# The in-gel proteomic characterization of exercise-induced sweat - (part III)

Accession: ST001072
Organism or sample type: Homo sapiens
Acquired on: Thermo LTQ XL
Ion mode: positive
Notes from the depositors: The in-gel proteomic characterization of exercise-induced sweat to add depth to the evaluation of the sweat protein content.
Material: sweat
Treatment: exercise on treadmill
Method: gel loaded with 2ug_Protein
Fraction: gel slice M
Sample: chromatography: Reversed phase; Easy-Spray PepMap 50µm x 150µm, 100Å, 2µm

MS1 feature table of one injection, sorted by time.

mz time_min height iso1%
389.133 40.84 1.2e5 -
769.764 40.97 5.6e4 83
868.422 41.52 5.5e4 -
695.139 41.52 5.5e4 -
694.739 41.52 5.2e4 -
868.171 41.52 5.2e4 77
773.136 41.94 2.5e5 60
772.885 41.94 1.7e5 135
852.080 42.08 4.7e6 135
1277.616 42.08 7.1e5 144
1048.004 42.08 3.8e5 -
856.750 42.08 2.0e5 120
990.983 42.08 1.3e5 -
778.899 42.08 1.1e5 -
828.434 42.08 8.7e4 105
871.422 42.08 5.9e4 19
858.739 42.89 3.8e5 83
868.669 43.17 7.2e4 -
868.419 43.17 6.0e4 83
1019.486 43.86 1.7e5 184
838.150 44.01 5.8e4 136
801.739 44.15 1.0e5 138
930.150 44.15 6.7e4 97
897.435 44.15 5.6e4 -
927.484 44.82 1.1e5 85
927.317 44.82 7.0e4 131
987.481 45.10 2.2e5 165
1160.067 45.10 8.3e4 151
1273.097 45.52 3.2e5 103
815.950 45.93 1.0e5 73
1188.520 45.93 9.1e4 -
815.700 45.93 6.4e4 131
1117.005 46.60 8.5e5 17
1116.754 46.60 7.2e5 103
1488.336 46.60 5.8e5 217
1117.506 46.60 4.5e5 -
657.233 46.60 4.5e5 24
1116.503 46.60 3.3e5 -
1496.330 46.60 2.1e5 -
1496.664 46.60 1.8e5 -
1494.345 46.60 1.7e5 47
366.139 46.60 1.7e5 15
1495.996 46.60 1.6e5 82
1494.681 46.60 1.5e5 66
1495.014 46.60 1.3e5 -
1106.007 46.60 1.2e5 -
1903.885 46.60 8.9e4 209
1105.757 46.60 8.5e4 93
1473.674 46.60 7.9e4 168
1823.862 46.60 6.5e4 -
1503.657 46.60 6.3e4 -
1106.509 46.60 6.0e4 -
1504.322 46.60 5.9e4 -
1503.990 46.60 5.8e4 -
819.286 46.60 5.5e4 -
1501.987 46.60 5.0e4 -
809.415 47.67 4.8e4 -
505.333 52.33 1.3e5 28
541.393 56.66 1.6e5 30
558.420 56.66 5.3e4 27
563.375 56.77 5.8e5 30
621.416 58.32 4.8e6 33
599.435 58.32 4.3e6 -
660.487 58.32 1.1e5 -
367.268 58.32 8.2e4 -
635.396 58.32 4.9e4 -
415.211 58.64 7.9e6 -
657.477 58.64 3.1e6 38
407.299 58.64 2.4e5 -
465.341 58.64 1.3e5 31
523.383 58.76 5.9e4 28
795.542 59.02 1.1e5 44
774.564 59.02 8.4e4 -
853.583 59.16 5.9e4 44
621.416 59.59 5.6e4 31
679.458 59.59 5.4e4 34
352.339 60.15 5.7e4 22
1020.704 60.15 5.2e4 57
939.494 60.70 1.4e5 89
944.492 60.70 1.0e5 142
